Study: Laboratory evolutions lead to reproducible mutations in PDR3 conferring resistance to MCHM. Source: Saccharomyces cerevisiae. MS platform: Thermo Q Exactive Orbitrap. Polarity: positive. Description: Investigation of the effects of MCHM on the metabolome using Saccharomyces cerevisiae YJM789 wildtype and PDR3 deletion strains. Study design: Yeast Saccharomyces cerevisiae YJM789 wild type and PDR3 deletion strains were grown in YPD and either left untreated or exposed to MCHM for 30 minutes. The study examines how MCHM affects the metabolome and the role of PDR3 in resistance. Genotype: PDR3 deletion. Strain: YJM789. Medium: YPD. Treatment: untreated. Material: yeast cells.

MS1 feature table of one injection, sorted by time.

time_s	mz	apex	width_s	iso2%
64	329.146	1.7e5	3	-
64	120.102	1.6e5	10	-
64	82.946	1.6e5	22	-
64	175.955	1.5e5	9	-
64	138.078	1.4e5	28	-
64	207.160	1.4e5	59	-
64	425.367	1.4e5	8	-
65	355.161	1.2e6	5	-
65	406.172	7.0e5	5	-
65	226.012	6.4e5	26	-
65	191.150	4.8e5	5	-
65	113.017	4.0e5	15	-
65	263.088	3.3e5	3	-
65	209.059	3.2e5	3	-
65	328.150	3.1e5	4	-
65	118.095	2.8e5	11	-
65	228.008	2.6e5	23	-
65	112.520	2.5e5	10	-
65	388.254	1.9e5	29	-
65	236.998	1.9e5	16	-
65	232.155	1.4e5	16	-
65	231.041	1.4e5	3	-
65	188.979	1.4e5	8	-
65	193.098	1.1e5	7	-
65	270.316	1.1e5	6	-
65	115.051	1.1e5	6	-
65	364.233	1.1e5	5	-
65	443.298	8.3e4	5	-
66	138.085	6.6e5	4	-
66	139.988	5.5e5	18	-
66	132.035	5.2e5	14	-
66	176.067	4.2e5	4	-
66	237.087	3.7e5	5	-
66	319.114	2.8e5	4	-
66	91.505	2.6e5	14	-
66	550.251	2.5e5	3	-
66	454.230	2.4e5	6	-
66	133.061	2.1e5	7	-
66	61.049	1.8e5	22	-
66	414.198	1.3e5	4	-
66	79.030	1.3e5	52	-
66	151.097	1.1e5	13	-
66	112.018	2.5e6	18	-
66	254.077	1.2e6	5	-
66	186.981	6.9e5	23	-
66	90.508	6.4e5	14	-
66	111.522	5.2e5	15	-
66	158.040	3.7e5	17	-
66	407.239	2.7e5	5	-
66	132.033	2.7e5	25	-
66	360.290	1.6e5	24	-
66	550.629	1.5e5	14	-
66	556.442	1.4e5	53	-
66	207.018	1.3e5	7	-
66	711.391	1.1e5	3	-
66	228.233	1.0e5	13	-
67	118.066	2.4e6	4	-
67	377.145	1.6e6	4	-
67	184.986	1.6e6	27	-
67	93.071	1.2e6	4	-
67	103.055	1.0e6	4	-
67	179.118	9.2e5	5	-
67	144.081	8.6e5	4	-
67	182.082	7.5e5	5	-
67	91.055	7.2e5	4	-
67	162.092	6.0e5	5	-
67	57.046	5.0e5	14	-
67	77.039	4.4e5	5	-
67	299.160	3.3e5	3	-
67	399.127	3.1e5	4	-
67	552.296	2.7e5	5	-
67	279.192	2.6e5	6	-
67	133.530	2.4e5	18	-
67	553.299	2.4e5	5	-
67	141.984	2.1e5	18	-
67	404.255	2.0e5	4	-
67	261.090	1.5e5	3	-
67	326.254	1.3e5	12	-
67	155.154	1.3e5	61	-
67	388.394	1.1e5	10	-
67	453.168	1.1e5	6	-
68	298.115	1.2e6	3	-
68	152.057	5.9e5	4	-
68	230.077	3.6e5	3	-
68	223.989	3.2e5	22	-
68	110.522	2.3e5	10	-
68	743.272	2.1e5	8	-
68	106.951	1.8e5	14	-
68	158.191	1.2e5	12	-
68	230.170	1.2e5	6	-
68	149.046	1.1e5	7	-
68	82.049	9.7e4	6	-
69	393.223	6.5e5	5	-
69	176.128	3.9e5	6	-
69	323.091	2.2e5	6	-
69	183.010	1.4e5	9	-
69	330.337	1.3e5	15	-
69	244.206	1.2e5	10	-
70	91.006	5.6e5	30	-
70	268.104	3.6e5	4	-
